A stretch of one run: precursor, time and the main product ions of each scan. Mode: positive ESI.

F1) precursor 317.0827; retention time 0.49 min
# mz	rel_int
177.0492	315
178.0402	193
195.0637	465
196.0633	230
197.0630	167
199.0917	178
204.0188	200
213.0726	999
214.0705	200
215.0729	172
231.0830	978
232.0848	258
235.0397	291
237.0709	258
253.0445	209
255.0820	183
271.0584	319
273.0899	204

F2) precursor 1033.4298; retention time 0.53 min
# mz	rel_int
126.0534	187
144.0653	120
168.0653	155
186.0763	390
189.1233	227
204.0869	999
270.1453	144
274.0922	741
275.0946	149
288.1555	100
292.1028	452
366.1395	757
367.1426	115
377.2020	650
495.1811	411
496.1853	113
657.2329	395
658.2369	146

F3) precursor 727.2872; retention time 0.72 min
# mz	rel_int
121.0268	201
126.0544	202
138.0513	123
144.0658	160
167.0337	270
173.0877	132
186.0760	338
197.0439	348
204.0864	539
256.0798	168
274.0921	999
275.0967	169
292.1004	267
300.1212	166
399.1870	155
417.1985	158
495.1803	130
506.2419	270

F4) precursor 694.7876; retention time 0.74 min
# mz	rel_int
121.0269	239
126.0546	217
138.0550	170
144.0640	177
167.0343	314
171.0766	150
179.0348	166
186.0765	270
197.0453	415
204.0864	448
214.0710	216
215.0545	145
217.1176	437
274.0923	999
310.1387	172
480.2097	264
498.2212	285
516.2278	248

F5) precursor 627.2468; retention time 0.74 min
# mz	rel_int
121.0291	248
126.0558	241
138.0537	283
144.0670	163
151.0401	250
167.0346	287
186.0774	371
189.0876	152
196.0606	208
197.0449	314
204.0860	624
205.0912	147
214.0723	191
274.0924	999
275.0936	182
292.1029	368
624.0307	350
625.0370	150

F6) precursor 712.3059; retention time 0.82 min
# mz	rel_int
121.0281	207
138.0539	175
144.0659	102
167.0334	311
172.0600	155
179.0315	144
186.0760	224
196.0593	134
197.0456	303
204.0863	192
215.0567	109
232.0809	153
256.0798	151
274.0925	999
292.1024	246
476.2813	404
679.3608	443
680.3616	223

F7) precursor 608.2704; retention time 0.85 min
# mz	rel_int
121.0275	212
126.0574	276
144.0662	243
167.0324	364
179.0362	234
186.0761	372
196.0613	287
197.0446	237
204.0876	328
215.0578	215
230.1140	447
274.0912	999
292.1038	324
325.1858	217
327.1694	208
343.1967	267
444.2446	567
559.3064	223

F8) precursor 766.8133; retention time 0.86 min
# mz	rel_int
126.0549	311
138.0546	374
144.0670	250
167.0323	404
168.0646	219
172.0590	181
186.0760	373
197.0444	187
204.0857	744
214.0719	186
217.1162	227
256.0832	201
274.0922	999
292.1001	480
624.2599	175
642.2778	247
660.2797	610
661.2927	201

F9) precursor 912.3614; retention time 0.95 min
# mz	rel_int
126.0534	73
138.0553	71
167.0345	158
179.0348	72
186.0741	71
197.0429	104
204.0867	164
214.0716	90
256.0816	129
274.0926	999
275.0966	136
292.1027	399
624.2660	89
642.2697	90
660.2826	230
661.2831	88
876.3957	271
877.3997	94

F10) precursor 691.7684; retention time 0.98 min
# mz	rel_int
138.0548	136
151.0393	118
167.0344	306
179.0343	169
186.0767	228
187.0792	135
196.0608	201
197.0417	192
201.1238	142
204.0869	213
214.0668	114
219.1359	246
232.0823	173
256.0785	127
274.0928	999
275.0939	200
292.1023	352
435.2066	295

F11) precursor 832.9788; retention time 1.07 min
# mz	rel_int
84.0445	75
122.0577	74
126.0561	104
138.0545	468
144.0620	119
145.0491	98
168.0649	205
186.0754	307
189.0887	96
204.0861	999
205.0930	136
227.1033	111
366.1402	134
381.1736	70
404.1731	70
528.1870	87
536.1976	72
690.2314	68

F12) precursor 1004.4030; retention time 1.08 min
# mz	rel_int
126.0558	188
138.0563	130
139.0611	130
168.0669	216
186.0764	262
189.0857	229
190.0910	124
204.0866	999
205.0902	124
306.1667	122
316.0997	551
317.1026	203
334.1124	246
366.1390	270
509.2355	104
537.1931	331
699.2379	198
1004.4106	110

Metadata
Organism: Mus musculus
Acquired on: impact
Material: feces
Genotype: ApoE knockout
Title: ApoE-Knockout Mice Hypoxia Antibiotics
